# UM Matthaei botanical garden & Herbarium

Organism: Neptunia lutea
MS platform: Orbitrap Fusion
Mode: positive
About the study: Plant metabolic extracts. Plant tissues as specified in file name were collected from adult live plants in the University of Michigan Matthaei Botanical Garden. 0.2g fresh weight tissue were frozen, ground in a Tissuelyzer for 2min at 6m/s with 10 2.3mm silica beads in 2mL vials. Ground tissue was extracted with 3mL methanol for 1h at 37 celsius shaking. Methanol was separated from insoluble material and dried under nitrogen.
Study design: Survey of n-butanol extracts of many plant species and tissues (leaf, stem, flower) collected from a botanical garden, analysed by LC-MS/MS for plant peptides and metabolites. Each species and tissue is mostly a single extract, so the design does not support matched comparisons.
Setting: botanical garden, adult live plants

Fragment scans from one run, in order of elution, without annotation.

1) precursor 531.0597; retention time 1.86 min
313.0394 ; intensité 29.4
317.0354 ; intensité 14.5
318.9693 ; intensité 14.5
325.0390 ; intensité 18.9
336.9794 ; intensité 100.0
354.9911 ; intensité 24.8
383.0475 ; intensité 12.2
401.0552 ; intensité 23.7
415.0713 ; intensité 71.9
433.0829 ; intensité 84.8

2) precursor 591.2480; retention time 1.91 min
130.0865 ; intensité 20.8
139.0385 ; intensité 12.6
153.0581 ; intensité 33.3
221.0404 ; intensité 6.4
297.1112 ; intensité 8.0
315.1216 ; intensité 49.9
333.0907 ; intensité 41.2
333.1264 ; intensité 10.3
351.0989 ; intensité 14.0
426.1915 ; intensité 100.0

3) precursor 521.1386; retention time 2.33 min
59.9526 ; intensité 1.5
85.9252 ; intensité 1.9
212.0533 ; intensité 3.6
332.0742 ; intensité 14.9
392.0951 ; intensité 12.6
425.9206 ; intensité 2.6
521.1376 ; intensité 100.0

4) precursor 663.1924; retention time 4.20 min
247.9876 ; intensité 6.9
319.0437 ; intensité 15.4
331.0443 ; intensité 8.9
331.0999 ; intensité 13.0
461.3075 ; intensité 8.3
466.1084 ; intensité 11.0
487.1571 ; intensité 42.9
529.1639 ; intensité 11.4
590.1400 ; intensité 6.9
663.1856 ; intensité 100.0

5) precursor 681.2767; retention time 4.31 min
140.0705 ; intensité 4.4
204.0653 ; intensité 5.9
206.0812 ; intensité 4.4
259.1080 ; intensité 3.3
301.1181 ; intensité 51.8
313.1196 ; intensité 6.5
319.1287 ; intensité 100.0
335.1234 ; intensité 2.8
337.1393 ; intensité 15.5
345.1447 ; intensité 4.3

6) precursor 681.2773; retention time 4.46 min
140.0706 ; intensité 2.0
204.0655 ; intensité 3.5
206.0809 ; intensité 2.5
259.1070 ; intensité 3.2
301.1180 ; intensité 44.3
313.1185 ; intensité 2.5
319.1287 ; intensité 100.0
331.1284 ; intensité 1.0
337.1389 ; intensité 19.9
345.1443 ; intensité 2.7

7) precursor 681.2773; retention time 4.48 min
140.0702 ; intensité 2.7
204.0657 ; intensité 3.1
206.0817 ; intensité 3.2
259.1081 ; intensité 2.9
301.1180 ; intensité 41.2
313.1176 ; intensité 2.1
319.1287 ; intensité 100.0
337.1392 ; intensité 17.7
345.1449 ; intensité 2.4

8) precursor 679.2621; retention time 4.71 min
259.1072 ; intensité 5.6
301.1180 ; intensité 50.8
311.1020 ; intensité 2.6
319.1287 ; intensité 100.0
337.1403 ; intensité 11.3
343.1288 ; intensité 7.9
520.1686 ; intensité 2.0
528.7931 ; intensité 1.8
538.1804 ; intensité 1.9
563.5858 ; intensité 1.6

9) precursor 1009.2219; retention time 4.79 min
185.0419 ; intensité 12.8
339.0467 ; intensité 4.8
368.0517 ; intensité 1.1
369.0569 ; intensité 3.1
501.1003 ; intensité 100.0
531.1105 ; intensité 42.7

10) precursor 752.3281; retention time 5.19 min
264.2311 ; intensité 16.0
276.2317 ; intensité 20.3
282.2430 ; intensité 9.7
292.2274 ; intensité 14.1
414.2652 ; intensité 21.5
432.2743 ; intensité 31.3
564.2961 ; intensité 9.4
582.3070 ; intensité 17.6
734.3099 ; intensité 20.5
752.3259 ; intensité 100.0

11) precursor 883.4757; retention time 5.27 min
70.0659 ; intensité 9.7
227.1386 ; intensité 9.7
247.1474 ; intensité 13.0
275.1427 ; intensité 24.0
284.1386 ; intensité 7.7
324.1917 ; intensité 100.0
374.2105 ; intensité 30.9
510.2710 ; intensité 10.5
560.2922 ; intensité 7.8
746.1526 ; intensité 8.3

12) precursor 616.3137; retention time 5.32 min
264.2314 ; intensité 11.2
276.2320 ; intensité 18.9
292.2263 ; intensité 11.7
396.2529 ; intensité 17.2
414.2626 ; intensité 28.3
432.2747 ; intensité 43.3
462.2852 ; intensité 24.7
580.2876 ; intensité 14.6
598.2999 ; intensité 61.8
616.3104 ; intensité 100.0
